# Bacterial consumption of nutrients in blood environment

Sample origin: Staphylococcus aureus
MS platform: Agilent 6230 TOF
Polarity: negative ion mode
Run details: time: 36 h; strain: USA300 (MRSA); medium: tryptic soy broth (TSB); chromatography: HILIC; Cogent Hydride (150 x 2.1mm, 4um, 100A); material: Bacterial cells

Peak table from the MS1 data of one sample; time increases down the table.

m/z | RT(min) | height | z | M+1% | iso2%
510.088 | 1.94 | 2.8e4 | - | - | -
459.170 | 1.94 | 2.6e4 | - | - | -
283.031 | 1.94 | 2.5e4 | - | - | -
454.114 | 1.94 | 2.2e4 | - | - | -
220.000 | 1.94 | 2.1e4 | - | - | -
672.146 | 1.94 | 2.0e4 | - | - | -
187.070 | 1.94 | 2.0e4 | - | - | -
234.987 | 1.94 | 1.1e4 | - | - | -
460.100 | 1.94 | 1.0e4 | - | - | -
723.278 | 1.94 | 8.3e3 | - | - | -
644.168 | 1.94 | 7.5e3 | - | - | -
460.168 | 1.94 | 7.3e3 | - | - | -
621.181 | 1.96 | 4.7e4 | 1 | 26 | -
285.048 | 1.96 | 4.1e4 | - | - | -
517.133 | 1.96 | 2.7e4 | 1 | 31 | -
365.046 | 1.96 | 2.4e4 | - | - | -
683.286 | 1.96 | 2.2e4 | 1 | 45 | -
573.155 | 1.96 | 2.1e4 | - | - | -
622.183 | 1.96 | 1.8e4 | - | - | -
463.089 | 1.96 | 1.2e4 | - | - | -
415.078 | 1.96 | 1.0e4 | - | - | -
344.028 | 1.96 | 9.6e3 | - | - | -
185.051 | 1.96 | 9.3e3 | - | - | -
197.894 | 1.96 | 8.4e3 | - | - | -
429.075 | 1.96 | 7.8e3 | - | - | -
362.030 | 1.96 | 7.3e3 | - | - | -
595.152 | 1.96 | 7.2e3 | - | - | -
231.933 | 1.96 | 6.8e3 | - | - | -
515.131 | 1.96 | 6.7e3 | - | - | -
507.189 | 1.96 | 6.3e3 | - | - | -
287.999 | 1.96 | 6.1e3 | - | - | -
768.327 | 1.96 | 6.1e3 | - | - | -
308.995 | 1.98 | 3.1e4 | - | - | -
1065.925 | 1.98 | 2.7e4 | - | - | -
602.194 | 1.98 | 2.5e4 | 1 | 36 | -
1027.363 | 1.98 | 2.1e4 | 1 | 52 | -
623.196 | 1.98 | 2.0e4 | - | - | -
791.093 | 1.98 | 9.5e3 | - | - | -
681.248 | 1.98 | 9.2e3 | - | - | -
514.122 | 1.98 | 7.5e3 | - | - | -
513.148 | 1.98 | 6.7e3 | - | - | -
640.208 | 1.98 | 6.4e3 | - | - | -
585.145 | 1.98 | 6.0e3 | - | - | -
1125.340 | 1.99 | 5.3e4 | 1 | 46 | 17
445.156 | 1.99 | 2.4e4 | - | - | -
251.045 | 1.99 | 2.2e4 | - | - | -
889.069 | 1.99 | 2.0e4 | 1 | 29 | -
386.038 | 1.99 | 1.9e4 | - | - | -
1003.293 | 1.99 | 1.5e4 | 1 | 52 | -
639.192 | 1.99 | 1.4e4 | - | - | -
656.214 | 1.99 | 1.0e4 | - | - | -
590.176 | 1.99 | 8.9e3 | - | - | -
193.026 | 1.99 | 7.9e3 | - | - | -
626.218 | 1.99 | 7.9e3 | - | - | -
390.077 | 1.99 | 7.2e3 | - | - | -
113.935 | 1.99 | 7.0e3 | - | - | -
612.198 | 1.99 | 6.6e3 | - | - | -
556.154 | 1.99 | 6.2e3 | - | - | -
388.064 | 2.01 | 5.0e4 | - | - | -
325.010 | 2.01 | 3.2e4 | - | - | -
669.271 | 2.01 | 2.3e4 | 1 | 34 | -
344.086 | 2.01 | 2.2e4 | - | - | -
455.088 | 2.01 | 2.2e4 | - | - | -
395.130 | 2.01 | 1.9e4 | - | - | -
1056.965 | 2.01 | 1.7e4 | - | - | -
624.206 | 2.01 | 1.7e4 | - | - | -
385.066 | 2.01 | 1.6e4 | - | - | -
323.061 | 2.01 | 1.4e4 | - | - | -
543.140 | 2.01 | 9.6e3 | - | - | -
416.105 | 2.01 | 9.4e3 | - | - | -
1107.006 | 2.01 | 7.2e3 | - | - | -
625.194 | 2.01 | 6.4e3 | - | - | -
547.143 | 2.01 | 6.2e3 | - | - | -
692.193 | 2.01 | 6.2e3 | - | - | -
735.234 | 2.01 | 6.0e3 | - | - | -
431.142 | 2.03 | 2.1e4 | - | - | -
1158.987 | 2.03 | 1.5e4 | 1 | 32 | -
529.125 | 2.03 | 9.2e3 | - | - | -
204.971 | 2.03 | 6.7e3 | - | - | -
527.173 | 2.04 | 3.7e4 | 1 | 23 | -
184.984 | 2.04 | 3.2e4 | - | - | -
987.046 | 2.04 | 2.9e4 | 1 | 26 | 16
747.129 | 2.04 | 2.3e4 | 1 | 28 | -
336.091 | 2.04 | 1.5e4 | - | - | -
891.385 | 2.04 | 1.5e4 | 1 | 49 | -
434.069 | 2.04 | 8.3e3 | - | - | -
433.009 | 2.04 | 6.5e3 | - | - | -
364.944 | 2.06 | 3.7e4 | - | - | -
466.063 | 2.06 | 2.3e4 | 1 | 18 | -
368.086 | 2.06 | 2.0e4 | - | - | -
469.100 | 2.06 | 1.8e4 | - | - | -
725.240 | 2.06 | 1.6e4 | 1 | 36 | -
530.979 | 2.08 | 2.8e4 | - | - | -
582.184 | 2.08 | 2.4e4 | 1 | 34 | -
1085.023 | 2.08 | 1.9e4 | 1 | 32 | 18
571.129 | 2.08 | 1.6e4 | 1 | 34 | -
666.235 | 2.08 | 7.3e3 | - | - | -
748.915 | 2.08 | 6.7e3 | - | - | -
453.136 | 2.09 | 5.3e4 | - | - | -
508.997 | 2.09 | 5.1e4 | - | - | -
